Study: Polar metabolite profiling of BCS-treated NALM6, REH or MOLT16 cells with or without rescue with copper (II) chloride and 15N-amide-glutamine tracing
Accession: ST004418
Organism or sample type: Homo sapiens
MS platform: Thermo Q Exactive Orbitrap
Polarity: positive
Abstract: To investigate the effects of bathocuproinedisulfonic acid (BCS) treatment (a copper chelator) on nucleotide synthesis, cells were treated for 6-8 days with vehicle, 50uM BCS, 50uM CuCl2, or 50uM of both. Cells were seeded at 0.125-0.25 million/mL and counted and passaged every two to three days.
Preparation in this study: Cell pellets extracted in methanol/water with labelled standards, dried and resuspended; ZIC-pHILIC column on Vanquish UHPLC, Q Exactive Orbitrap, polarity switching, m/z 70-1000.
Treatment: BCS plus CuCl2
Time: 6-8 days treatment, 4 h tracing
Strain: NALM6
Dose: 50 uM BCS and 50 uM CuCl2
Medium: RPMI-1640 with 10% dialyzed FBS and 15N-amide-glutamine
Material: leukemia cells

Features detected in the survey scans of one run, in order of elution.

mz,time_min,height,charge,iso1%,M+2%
169.978,0.20,1.4e5,-,-,-
85.040,0.22,2.0e5,-,-,-
123.079,0.22,2.0e5,-,-,-
194.104,0.22,1.4e5,-,-,-
139.074,0.22,1.4e5,-,-,-
189.114,0.22,1.0e5,-,-,-
124.083,0.22,9.7e4,-,-,-
229.119,0.22,7.2e4,-,-,-
119.082,0.25,4.6e5,-,-,-
76.039,0.25,3.2e5,-,-,-
100.063,0.25,2.6e5,-,-,-
99.079,0.25,1.4e5,-,-,-
205.108,0.45,8.9e4,-,-,-
237.196,0.73,4.3e5,-,-,-
124.083,0.76,7.5e4,-,-,-
123.079,1.19,4.2e5,-,-,-
114.103,1.19,1.6e5,-,-,-
125.084,1.19,1.5e5,-,-,-
99.079,1.19,1.5e5,-,-,-
82.053,1.19,1.2e5,-,-,-
107.060,1.19,7.4e4,-,-,-
111.067,1.19,6.4e4,-,-,-
136.087,1.29,4.8e5,1,7,-
99.092,1.50,3.1e5,-,-,-
99.075,1.50,1.7e5,-,-,-
128.954,1.50,1.5e5,-,-,-
85.073,1.50,7.7e4,-,-,-
85.078,1.50,6.5e4,-,-,-
182.191,1.52,4.5e5,-,-,-
119.082,1.52,3.9e5,-,-,-
76.039,1.52,2.5e5,-,-,-
87.055,1.52,2.4e5,-,-,-
86.084,1.52,2.2e5,-,-,-
100.063,1.52,1.9e5,-,-,-
101.035,1.52,1.3e5,-,-,-
124.092,1.52,1.1e5,-,-,-
124.083,1.52,8.3e4,-,-,-
123.079,1.55,2.7e5,-,-,-
139.074,1.55,1.0e5,-,-,-
909.543,1.65,1.2e5,1,81,-
